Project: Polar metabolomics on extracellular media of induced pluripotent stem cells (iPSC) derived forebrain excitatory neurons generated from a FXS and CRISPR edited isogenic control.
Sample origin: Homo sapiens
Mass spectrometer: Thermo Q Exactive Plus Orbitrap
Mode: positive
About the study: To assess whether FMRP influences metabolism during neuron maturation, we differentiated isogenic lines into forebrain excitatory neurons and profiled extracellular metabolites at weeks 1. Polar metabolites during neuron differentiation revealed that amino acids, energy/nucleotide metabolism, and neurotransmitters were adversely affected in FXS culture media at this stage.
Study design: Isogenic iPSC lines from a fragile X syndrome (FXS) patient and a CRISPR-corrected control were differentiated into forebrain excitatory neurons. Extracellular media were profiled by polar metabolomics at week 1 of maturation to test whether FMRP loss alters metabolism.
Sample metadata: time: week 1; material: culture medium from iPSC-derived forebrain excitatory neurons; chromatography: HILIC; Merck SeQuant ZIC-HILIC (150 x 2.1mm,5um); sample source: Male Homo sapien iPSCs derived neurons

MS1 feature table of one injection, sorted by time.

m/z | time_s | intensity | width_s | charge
145.097 | 82 | 1.2e5 | 118 | -
132.089 | 82 | 4.9e4 | 98 | -
180.088 | 82 | 4.2e4 | 26 | -
281.125 | 82 | 4.2e4 | 29 | -
102.055 | 82 | 3.9e4 | 47 | -
118.092 | 82 | 3.9e4 | 95 | -
129.139 | 82 | 3.8e4 | 13 | -
135.055 | 82 | 3.5e4 | 20 | -
268.104 | 82 | 3.0e4 | 13 | -
158.040 | 82 | 2.9e4 | 13 | -
146.118 | 83 | 1.2e5 | 102 | -
131.126 | 83 | 6.7e4 | 86 | -
215.077 | 83 | 4.8e4 | 55 | -
83.086 | 83 | 4.1e4 | 42 | -
210.124 | 83 | 3.6e4 | 20 | -
145.076 | 83 | 3.2e4 | 13 | -
175.123 | 83 | 3.0e4 | 7 | -
203.184 | 83 | 2.8e4 | 34 | -
177.102 | 83 | 2.6e4 | 12 | -
71.061 | 85 | 5.3e4 | 115 | -
157.170 | 85 | 4.9e4 | 66 | -
112.040 | 85 | 4.6e4 | 76 | -
158.081 | 85 | 4.6e4 | 57 | -
123.075 | 85 | 3.2e4 | 23 | -
221.074 | 86 | 3.1e4 | 20 | -
296.116 | 86 | 2.7e4 | 20 | -
124.051 | 86 | 2.4e4 | 12 | -
191.085 | 87 | 4.2e4 | 45 | -
215.158 | 87 | 3.0e4 | 26 | -
119.061 | 87 | 2.9e4 | 15 | -
192.088 | 89 | 4.3e4 | 47 | -
178.115 | 89 | 3.9e4 | 9 | -
99.092 | 90 | 1.7e5 | 119 | -
118.082 | 90 | 9.6e4 | 61 | -
225.123 | 90 | 6.6e4 | 19 | -
111.067 | 90 | 5.6e4 | 115 | -
219.124 | 90 | 3.9e4 | 16 | -
128.144 | 92 | 4.1e4 | 23 | -
164.107 | 92 | 4.1e4 | 55 | -
111.044 | 92 | 3.1e4 | 13 | -
145.108 | 92 | 2.9e4 | 13 | -
222.112 | 93 | 6.7e4 | 108 | -
179.081 | 93 | 3.7e4 | 70 | -
234.918 | 95 | 3.7e4 | 63 | -
212.105 | 96 | 4.4e4 | 16 | -
222.149 | 96 | 4.0e4 | 47 | -
296.051 | 96 | 4.0e4 | 51 | -
190.097 | 96 | 3.9e4 | 19 | -
198.124 | 96 | 3.6e4 | 10 | -
141.085 | 96 | 3.4e4 | 26 | -
134.118 | 96 | 3.3e4 | 31 | -
160.901 | 96 | 2.9e4 | 12 | -
105.074 | 96 | 2.8e4 | 10 | -
228.196 | 96 | 2.7e4 | 17 | -
206.154 | 98 | 2.3e5 | 45 | -
126.092 | 98 | 1.4e5 | 119 | -
178.131 | 98 | 4.6e4 | 32 | -
118.123 | 98 | 4.2e4 | 66 | -
178.129 | 98 | 4.1e4 | 15 | -
107.049 | 98 | 3.3e4 | 32 | -
178.133 | 98 | 3.2e4 | 9 | -
217.105 | 98 | 3.0e4 | 22 | -
175.123 | 99 | 4.4e4 | 15 | -
194.137 | 99 | 3.8e4 | 33 | -
84.064 | 99 | 3.8e4 | 12 | -
135.055 | 99 | 3.5e4 | 16 | -
168.946 | 99 | 3.4e4 | 32 | -
156.138 | 99 | 3.3e4 | 10 | -
74.099 | 99 | 3.3e4 | 12 | -
178.035 | 99 | 3.3e4 | 17 | -
268.104 | 99 | 3.2e4 | 10 | -
208.119 | 99 | 2.5e4 | 9 | -
252.048 | 101 | 5.3e4 | 48 | -
194.092 | 101 | 4.0e4 | 25 | -
189.123 | 101 | 3.5e4 | 47 | -
180.088 | 101 | 3.2e4 | 15 | -
177.139 | 102 | 4.4e4 | 70 | -
152.093 | 102 | 3.4e4 | 10 | -
179.118 | 102 | 3.4e4 | 35 | -
187.144 | 103 | 4.6e4 | 80 | -
200.128 | 103 | 4.1e4 | 64 | -
127.062 | 105 | 2.7e4 | 13 | -
184.133 | 106 | 3.2e4 | 10 | -
190.134 | 106 | 2.9e4 | 17 | -
213.123 | 108 | 5.1e4 | 95 | -
158.986 | 108 | 3.8e4 | 39 | -
141.051 | 108 | 3.4e4 | 19 | -
225.131 | 109 | 1.2e5 | 55 | -
214.108 | 109 | 4.3e4 | 41 | -
169.142 | 109 | 4.3e4 | 31 | -
142.061 | 109 | 4.2e4 | 100 | -
144.077 | 109 | 4.2e4 | 25 | -
74.072 | 109 | 3.9e4 | 13 | -
158.092 | 109 | 3.8e4 | 10 | -
134.118 | 109 | 3.6e4 | 15 | -
157.988 | 109 | 3.4e4 | 23 | -
178.086 | 109 | 3.4e4 | 16 | -
214.984 | 109 | 3.4e4 | 25 | -
194.104 | 109 | 3.2e4 | 19 | -
177.066 | 109 | 3.0e4 | 15 | -
